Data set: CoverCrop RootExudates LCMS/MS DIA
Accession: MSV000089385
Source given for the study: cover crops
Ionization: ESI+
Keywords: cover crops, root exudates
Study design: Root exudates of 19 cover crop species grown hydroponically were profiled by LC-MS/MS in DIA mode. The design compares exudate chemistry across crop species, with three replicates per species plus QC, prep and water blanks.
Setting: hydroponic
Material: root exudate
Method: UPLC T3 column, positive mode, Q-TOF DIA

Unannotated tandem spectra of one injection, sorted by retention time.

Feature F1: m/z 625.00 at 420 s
91.055	48
105.070	41
107.085	43
109.065	35
109.101	34
112.112	98
115.055	46
119.085	48
121.101	48
123.081	100
128.063	37
133.100	37
135.081	74
137.096	43
145.101	32
268.206	39
272.237	86
284.237	99
286.253	73
305.173	78
319.189	60
349.200	51
353.229	76
361.200	42
363.215	45
373.199	76
391.211	43
393.227	47
405.226	59
407.239	46
419.242	34
423.237	34
435.236	37
437.251	34
449.251	39
479.263	40

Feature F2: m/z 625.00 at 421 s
91.054	42
95.086	33
105.071	41
107.086	41
109.066	37
109.102	39
112.112	93
115.055	39
119.086	49
121.101	45
123.081	100
128.063	38
133.100	41
135.081	60
137.097	39
145.100	36
263.163	42
272.238	80
284.237	94
286.253	74
305.174	76
319.188	66
349.198	47
353.230	71
361.200	39
363.215	41
373.199	42
391.213	42
393.226	38
405.225	55
407.241	49
419.241	33
421.344	60
437.251	33
449.251	42
479.261	37

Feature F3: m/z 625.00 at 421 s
91.055	34
105.071	34
107.086	35
109.066	30
109.102	31
112.112	73
115.055	35
119.086	41
121.100	35
123.081	77
128.063	28
133.101	33
135.081	42
137.096	38
263.163	46
272.238	64
284.237	71
286.253	67
305.174	62
319.190	52
321.254	30
349.199	44
353.230	62
363.216	33
375.213	28
391.210	36
393.226	38
403.331	33
405.225	42
407.241	38
419.242	28
421.343	100
435.234	28
449.255	31
463.268	33
479.261	29

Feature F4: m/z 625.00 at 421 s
91.054	26
105.070	26
107.085	25
109.065	23
109.101	22
112.112	63
115.055	25
119.086	33
121.101	29
123.081	57
128.063	24
133.101	27
135.081	29
137.097	26
263.162	40
272.238	44
284.237	55
286.253	55
305.173	50
319.188	31
321.253	26
349.198	31
353.229	45
363.215	22
391.209	23
393.224	27
403.331	35
405.225	33
407.241	30
421.342	100
422.344	24
435.235	22
449.251	24
463.265	26
471.200	23
579.371	22

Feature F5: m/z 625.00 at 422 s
91.054	26
105.070	27
107.086	30
109.066	27
109.101	25
112.112	61
115.055	28
116.071	30
119.086	34
121.101	32
123.081	63
133.101	27
135.081	28
137.096	27
263.162	47
270.240	35
272.238	50
284.237	58
286.253	60
305.173	55
319.189	32
321.253	26
333.170	33
349.199	38
353.229	52
363.215	25
391.210	27
393.225	27
403.332	34
405.224	32
407.239	34
421.221	26
421.342	100
435.239	27
449.252	29
579.369	25

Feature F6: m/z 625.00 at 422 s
91.054	28
105.070	30
107.086	26
109.066	26
112.113	64
115.055	26
116.071	67
119.086	33
121.101	28
123.081	62
133.100	25
135.081	28
137.097	27
145.101	23
263.162	42
268.206	23
270.242	100
272.238	51
284.237	54
286.253	55
305.173	53
319.190	25
330.264	41
333.169	34
349.199	37
351.212	23
353.229	47
361.199	27
391.210	23
393.222	26
405.226	33
407.242	26
421.342	61
435.239	24
449.248	30
479.264	22

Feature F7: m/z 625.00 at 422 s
91.054	18
105.070	17
107.086	19
109.065	16
112.112	41
115.055	17
116.071	75
119.086	22
121.102	18
123.081	45
133.101	18
135.081	19
137.096	19
263.164	22
268.206	16
270.242	100
271.246	16
272.238	35
284.237	36
286.253	36
305.174	32
330.264	46
333.170	22
349.200	26
353.228	30
361.200	17
363.215	18
375.217	16
377.230	16
391.212	19
405.225	25
407.241	21
419.240	16
421.342	23
449.250	18
579.370	17

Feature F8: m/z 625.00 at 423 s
91.054	18
105.070	16
107.086	18
109.065	15
109.101	14
112.112	37
115.054	14
116.071	74
119.086	20
121.101	19
123.081	37
133.101	15
135.081	19
137.096	16
268.205	16
270.243	100
271.246	16
272.239	32
284.237	35
286.254	31
305.173	24
330.264	43
349.199	24
353.229	27
361.200	17
363.214	16
375.215	14
377.231	14
391.209	16
393.223	15
405.225	24
407.242	21
435.237	16
449.251	19
463.267	14
491.251	20

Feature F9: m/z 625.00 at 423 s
91.055	21
95.086	18
105.070	21
107.086	21
109.066	21
112.112	49
115.054	19
116.071	70
119.086	27
121.101	24
123.081	51
128.063	17
133.101	20
135.081	26
137.096	19
268.206	18
270.242	100
272.238	35
284.237	42
286.253	36
305.175	30
330.264	43
333.169	17
349.199	31
353.229	30
361.198	20
363.214	20
377.227	18
391.210	23
393.224	17
405.224	30
407.239	25
419.241	20
449.252	23
463.262	18
491.261	19

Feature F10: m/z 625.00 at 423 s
91.055	42
105.070	39
107.086	40
109.065	33
109.102	32
112.112	87
115.055	37
116.070	70
119.086	41
121.100	40
123.081	92
133.100	36
135.081	40
137.096	40
145.101	33
270.242	100
272.238	60
284.237	71
286.254	74
298.253	30
305.172	47
330.264	41
349.199	53
353.230	50
361.199	34
363.214	35
391.207	34
393.225	35
405.226	58
407.238	48
419.237	32
435.239	40
449.249	37
461.253	32
463.266	30
493.277	31

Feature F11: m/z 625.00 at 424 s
91.055	47
105.070	47
107.085	44
109.066	44
109.101	37
112.112	100
115.055	41
116.070	40
119.085	54
121.101	50
123.081	98
133.101	45
135.081	47
137.097	46
145.101	40
159.117	36
240.232	86
270.241	59
272.238	66
274.253	50
284.237	88
286.253	87
305.173	50
349.199	59
353.231	47
361.200	41
391.209	38
393.225	36
405.226	72
407.240	54
421.254	36
435.237	40
447.237	39
449.250	50
479.267	42
491.253	40

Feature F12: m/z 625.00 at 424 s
91.055	22
95.087	20
105.070	23
107.086	23
109.065	19
109.101	21
112.112	50
115.055	21
119.086	28
121.101	26
123.081	48
128.063	17
133.100	24
135.081	20
137.096	21
145.100	21
159.116	19
240.233	100
272.238	31
274.254	30
284.238	41
286.253	41
305.173	24
349.200	26
353.230	21
361.201	17
363.214	24
391.211	20
393.226	17
405.224	33
407.241	25
421.347	19
423.285	20
449.251	21
463.266	19
491.257	18

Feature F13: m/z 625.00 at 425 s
91.054	12
95.085	12
105.070	14
107.085	12
109.065	11
109.101	13
112.112	29
115.055	13
119.086	17
121.101	16
123.081	29
128.063	12
133.100	14
137.097	13
145.101	11
159.116	11
240.233	100
241.236	14
272.237	20
274.253	17
284.237	23
286.253	26
305.174	15
349.200	18
353.230	13
363.213	11
393.225	12
405.225	21
407.240	14
421.257	12
421.346	22
423.284	13
435.238	11
439.357	30
449.249	11
521.297	12

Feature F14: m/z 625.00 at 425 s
91.054	12
95.086	14
105.070	13
107.085	14
109.102	15
112.113	28
115.055	12
119.086	15
121.101	15
123.081	29
128.062	12
133.100	13
135.081	11
137.096	11
240.232	97
241.236	14
272.237	17
274.254	13
284.237	21
286.253	26
305.173	13
349.198	17
353.229	13
363.213	12
393.227	11
405.225	21
407.240	12
421.346	56
422.349	18
439.357	100
440.361	29
449.252	12
579.367	12
597.377	35
598.380	16
615.388	21

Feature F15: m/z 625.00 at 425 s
91.054	6
95.085	7
105.070	7
107.086	8
109.101	8
112.112	13
115.054	7
119.085	9
121.100	8
123.080	13
128.062	6
133.100	7
137.096	6
145.101	6
159.116	6
240.232	38
241.235	6
272.238	8
275.164	6
284.238	12
286.252	14
349.198	9
353.230	7
363.214	6
391.210	6
405.225	11
407.240	7
421.346	55
422.349	17
439.356	100
440.360	29
579.367	9
597.377	38
598.381	15
615.388	20
616.391	8

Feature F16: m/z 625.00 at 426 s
91.055	4
95.086	5
105.070	4
107.085	5
109.101	5
112.112	9
115.054	5
119.086	6
121.101	6
123.081	8
128.062	4
133.101	5
145.101	4
159.116	4
240.233	17
268.206	4
272.237	6
284.237	7
286.253	10
349.199	6
353.229	4
403.335	5
405.226	7
407.238	5
421.346	54
422.350	16
439.357	100
440.360	30
441.367	5
579.367	8
597.378	37
598.381	14
599.386	5
603.423	5
615.389	20
616.392	8

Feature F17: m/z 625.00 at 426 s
91.054	4
95.086	4
105.070	5
107.086	5
109.101	5
112.112	9
115.055	5
119.085	5
121.101	6
123.081	9
128.063	4
133.100	5
159.116	4
240.233	9
268.206	4
272.237	5
275.162	4
284.237	7
286.253	10
349.199	6
363.213	4
403.336	5
405.225	6
407.240	4
421.346	55
422.350	17
439.357	100
440.360	30
441.366	6
579.366	8
597.378	37
598.382	14
599.386	5
603.424	5
615.388	21
616.392	7

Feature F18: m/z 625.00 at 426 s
91.055	5
95.086	4
105.070	5
107.085	6
109.101	5
112.112	10
115.054	5
119.086	6
121.101	6
123.081	10
133.102	6
145.101	5
159.117	5
240.233	4
272.237	6
275.162	5
284.238	8
286.252	12
349.198	7
363.216	5
403.334	5
405.227	6
407.238	5
421.346	55
422.349	16
423.358	5
439.357	100
440.360	31
441.367	7
579.367	8
597.378	37
598.381	14
599.387	5
603.425	5
615.388	20
616.391	8

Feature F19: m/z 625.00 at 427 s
91.054	7
95.086	7
105.071	8
107.086	8
109.065	6
109.102	6
112.112	13
115.055	7
119.086	9
121.101	9
123.081	15
128.063	6
133.101	8
159.117	7
272.238	8
275.163	9
284.238	11
286.253	22
298.252	6
349.201	10
363.215	7
405.226	9
407.242	6
419.240	6
421.346	55
422.349	16
439.357	100
440.360	30
441.368	8
515.227	8
579.367	9
597.378	39
598.382	15
599.387	6
615.388	21
616.393	8

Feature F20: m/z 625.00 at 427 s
91.055	13
95.086	11
105.070	12
107.086	13
109.101	11
112.112	24
115.055	10
119.086	15
121.101	16
123.081	28
133.101	13
135.081	11
137.096	11
145.101	11
272.238	13
275.162	18
284.237	21
286.253	36
298.254	13
335.182	12
349.198	16
363.215	14
391.211	12
405.225	14
407.240	14
421.346	56
422.349	15
435.239	11
439.357	100
440.360	28
463.264	12
515.226	17
579.367	12
597.377	39
598.381	15
615.387	20

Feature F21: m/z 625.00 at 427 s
91.054	25
105.070	27
107.086	27
109.066	25
109.101	23
112.112	51
115.055	23
119.086	31
121.101	27
123.081	56
133.100	28
135.081	23
137.096	24
145.101	21
272.237	26
275.163	38
284.238	38
286.253	72
298.254	25
305.174	22
335.185	34
349.197	30
363.214	24
377.228	23
391.210	25
405.226	32
407.240	25
419.240	22
421.346	54
439.357	100
440.360	26
449.253	24
455.350	27
463.269	23
515.227	34
597.378	41

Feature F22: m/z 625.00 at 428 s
91.054	35
105.070	37
107.086	39
109.065	28
109.101	26
112.113	70
115.055	30
119.086	42
121.101	38
123.080	70
133.101	33
135.081	36
137.096	33
145.100	26
179.106	27
272.237	36
275.162	48
284.237	51
286.253	100
298.253	35
335.184	42
349.199	41
363.212	26
391.209	36
405.225	40
407.238	35
419.242	29
421.255	28
421.346	26
435.236	31
439.356	48
449.249	27
455.351	49
463.264	34
479.263	30
515.227	28

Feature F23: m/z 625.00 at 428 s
91.054	31
105.070	32
107.086	34
109.065	29
109.102	31
112.112	70
115.055	28
119.086	35
121.101	36
123.081	77
128.063	29
133.100	34
135.081	29
137.097	35
272.238	34
275.161	43
284.237	46
286.253	100
298.253	40
305.174	27
319.190	28
335.184	38
349.199	47
363.215	31
365.192	26
375.215	26
391.213	42
393.223	27
405.225	41
407.241	37
419.242	29
449.253	34
455.351	45
463.264	34
465.278	26
519.307	26

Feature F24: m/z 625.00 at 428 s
91.055	32
95.086	27
105.070	35
107.086	33
109.066	34
109.101	28
112.112	68
115.055	30
119.086	41
121.100	35
123.081	78
133.101	29
135.081	28
137.096	38
179.106	32
272.238	33
275.161	38
284.238	45
286.252	100
298.252	40
311.147	36
335.183	27
347.183	28
349.197	43
363.214	28
365.192	28
375.216	28
391.212	48
405.224	45
407.240	41
419.241	31
421.257	28
449.252	30
455.350	30
463.270	29
519.310	27

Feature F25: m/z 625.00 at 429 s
91.055	34
105.070	35
107.086	37
109.065	28
109.101	26
112.112	74
115.054	33
119.085	37
121.101	37
123.081	82
133.100	32
135.081	29
137.097	38
179.105	29
272.237	31
275.162	31
284.237	39
286.253	100
298.253	43
311.146	44
335.182	27
347.185	36
349.198	45
351.214	25
363.213	32
365.192	26
391.209	42
405.225	48
407.238	35
419.241	27
421.255	30
435.237	30
449.251	34
463.266	29
479.261	26
519.309	33

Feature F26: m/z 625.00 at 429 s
91.055	31
105.070	33
107.086	31
109.065	26
109.101	28
112.113	68
115.055	31
119.086	36
121.102	37
123.081	81
128.062	27
133.101	27
135.081	33
137.096	36
145.101	27
272.238	31
275.162	29
284.237	43
286.253	100
298.254	41
311.147	44
319.189	26
335.185	29
347.184	32
349.199	41
363.215	31
377.229	29
391.211	40
393.224	29
405.226	54
407.239	35
419.239	26
435.237	27
449.250	35
463.268	26
519.313	26

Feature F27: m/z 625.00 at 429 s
91.055	34
95.086	24
105.070	30
107.086	28
109.065	26
109.102	28
112.112	64
115.056	30
119.085	36
121.101	34
123.081	76
128.063	26
133.101	25
134.097	24
135.081	27
137.096	31
272.238	26
275.164	29
284.237	43
286.253	100
298.253	38
311.147	34
347.185	34
349.200	37
351.215	24
363.215	29
391.211	40
393.222	27
405.226	52
407.240	35
419.239	27
421.252	31
449.251	34
463.269	29
479.263	23
519.305	31

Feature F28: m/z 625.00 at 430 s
91.054	28
105.070	30
107.085	29
109.066	28
109.102	27
112.113	68
115.054	26
119.086	39
121.100	34
123.081	75
133.101	30
135.081	31
137.096	30
263.164	35
272.238	26
275.163	26
284.237	42
286.253	100
298.253	45
311.148	26
319.189	28
335.183	27
347.184	27
349.199	38
351.216	29
363.214	31
373.198	28
377.231	26
391.211	34
393.224	29
405.225	54
407.239	41
419.241	29
449.254	38
451.265	27
463.267	31

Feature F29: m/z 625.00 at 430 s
91.054	30
105.070	29
107.086	31
109.065	28
109.101	27
112.112	73
119.085	36
121.101	34
123.081	76
133.101	36
135.081	27
137.096	28
159.116	26
263.164	44
284.238	41
286.253	100
298.252	43
335.187	28
347.183	25
349.199	32
351.214	26
363.215	30
373.198	40
391.211	33
393.225	27
405.225	52
407.240	36
419.243	26
421.258	25
421.344	36
439.356	26
449.249	25
461.254	25
463.268	25
493.277	28
519.307	28

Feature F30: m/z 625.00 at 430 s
91.055	35
105.070	32
107.085	31
112.113	77
115.055	32
119.086	37
121.101	36
123.081	69
128.062	27
133.100	34
135.081	30
137.097	30
165.137	40
263.163	56
284.237	42
286.253	97
296.331	37
298.253	54
347.306	100
349.198	30
363.216	32
373.199	61
391.209	27
393.224	27
405.224	51
407.240	35
419.239	34
421.258	27
421.344	40
423.362	30
439.356	39
441.371	32
449.252	31
463.265	32
519.304	33
597.374	28

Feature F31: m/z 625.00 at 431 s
91.054	12
105.070	14
107.085	13
112.112	28
119.086	15
121.101	14
123.081	29
133.101	12
135.081	12
137.096	13
165.138	29
247.216	16
263.163	22
265.227	15
272.241	12
284.238	16
286.253	34
296.331	16
298.253	21
311.147	11
319.188	11
347.306	100
348.308	22
349.198	12
373.199	27
391.209	11
405.224	19
407.240	15
421.345	12
423.361	15
435.238	12
439.355	14
441.371	19
449.251	13
519.304	12
599.392	13

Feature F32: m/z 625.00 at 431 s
91.055	8
105.070	8
107.085	8
109.065	7
112.112	16
115.055	7
119.086	9
121.101	9
123.080	19
133.100	7
135.081	8
137.097	7
165.138	30
247.217	17
263.163	11
265.227	17
284.237	10
286.252	22
296.331	8
298.253	13
311.146	10
347.305	100
348.309	23
349.198	8
363.213	8
373.199	13
405.224	10
407.238	10
419.240	8
423.360	12
439.355	7
441.372	16
449.250	7
463.264	8
519.307	7
599.391	10

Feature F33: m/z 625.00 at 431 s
91.054	7
105.070	7
107.085	7
109.101	6
112.112	14
115.055	6
119.086	8
121.101	8
123.081	16
133.100	6
135.081	7
137.096	6
165.138	29
214.253	6
247.217	16
263.161	8
265.228	17
272.241	6
284.237	8
286.253	20
298.253	11
311.146	9
347.306	100
348.309	23
349.198	7
363.212	7
373.199	8
405.226	9
407.241	7
419.240	7
423.362	9
441.372	12
449.251	7
463.265	6
559.252	7
599.393	8

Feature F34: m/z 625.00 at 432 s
91.054	7
105.070	7
107.085	8
109.065	7
109.102	7
112.112	16
119.086	10
121.101	9
123.080	19
133.100	8
135.081	8
165.138	26
214.253	14
247.216	16
263.162	7
265.228	16
284.236	9
286.253	26
298.253	13
311.146	9
319.191	7
337.025	7
347.305	100
348.308	23
349.198	7
363.212	8
377.229	7
393.086	12
405.223	10
407.237	9
419.240	8
421.257	7
423.361	8
441.372	10
519.303	8
559.251	12

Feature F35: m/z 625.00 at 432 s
91.055	12
107.085	11
109.101	12
112.112	26
115.055	13
119.086	15
121.100	14
123.081	31
133.100	13
135.081	13
137.097	12
165.138	31
214.254	30
247.216	17
265.228	16
275.163	11
284.237	15
286.253	45
298.253	22
311.147	11
319.189	12
337.023	22
347.306	100
348.309	23
349.198	13
363.214	13
393.086	40
405.224	18
407.242	16
419.239	13
421.254	13
423.362	11
449.253	13
463.267	12
519.307	14
559.252	22

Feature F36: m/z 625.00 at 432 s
91.054	23
105.071	25
107.086	25
109.065	24
109.101	20
112.112	50
115.055	21
119.086	31
121.101	26
123.081	61
133.100	24
135.081	24
137.096	23
159.116	21
165.138	30
214.253	52
284.237	26
286.253	90
298.253	43
319.189	22
337.024	56
347.306	98
348.308	20
349.199	21
363.214	24
377.228	23
391.211	25
393.086	100
405.226	38
407.239	31
419.240	25
421.255	25
423.362	21
449.251	24
463.267	26
559.252	31

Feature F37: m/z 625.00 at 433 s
91.054	27
105.070	25
107.085	26
109.065	24
109.102	21
112.112	53
119.086	31
121.101	29
123.081	57
133.100	28
135.080	22
137.097	23
145.101	21
159.116	20
214.253	38
284.237	29
286.253	97
298.252	53
319.188	24
333.169	36
337.023	58
347.305	45
363.214	29
375.215	22
377.230	24
391.209	25
393.086	100
393.226	22
405.225	42
407.238	29
419.242	30
423.360	22
449.251	29
463.267	24
465.282	20
519.304	26

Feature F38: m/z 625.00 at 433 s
91.055	30
105.070	29
107.086	27
109.065	26
109.101	22
112.113	52
115.055	25
119.086	31
121.101	30
123.081	68
133.101	27
135.081	27
137.096	27
159.116	25
214.254	22
275.163	22
284.236	31
286.253	100
298.252	60
319.190	24
333.169	61
337.023	48
347.185	22
363.215	31
377.230	26
391.209	24
393.086	81
393.226	24
405.224	37
407.240	35
419.241	30
423.361	41
441.372	27
449.252	26
463.268	23
519.304	22

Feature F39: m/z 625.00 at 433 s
91.055	14
95.086	12
105.070	13
107.085	12
109.101	14
112.112	26
115.054	13
119.086	18
121.101	17
123.080	31
128.063	12
133.101	15
145.101	12
147.116	12
159.117	13
284.237	14
286.253	47
298.252	32
333.169	31
337.025	14
349.200	12
363.213	15
393.086	25
405.224	16
407.239	16
419.238	16
423.361	83
424.365	28
441.372	100
442.376	32
491.241	14
519.307	17
581.381	15
599.393	50
600.396	20
617.404	20

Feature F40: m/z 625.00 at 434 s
105.070	5
107.086	5
109.101	6
112.112	7
115.055	4
119.086	6
121.101	6
123.080	8
133.100	5
147.067	5
159.117	5
163.061	5
203.179	6
217.195	5
284.238	4
286.253	13
298.253	9
305.087	5
309.119	5
333.169	7
405.226	4
405.351	10
419.241	5
423.362	77
424.365	24
441.372	100
442.376	31
491.241	9
581.382	11
582.386	5
599.394	45
600.397	18
601.400	4
605.439	7
617.404	19
618.408	7
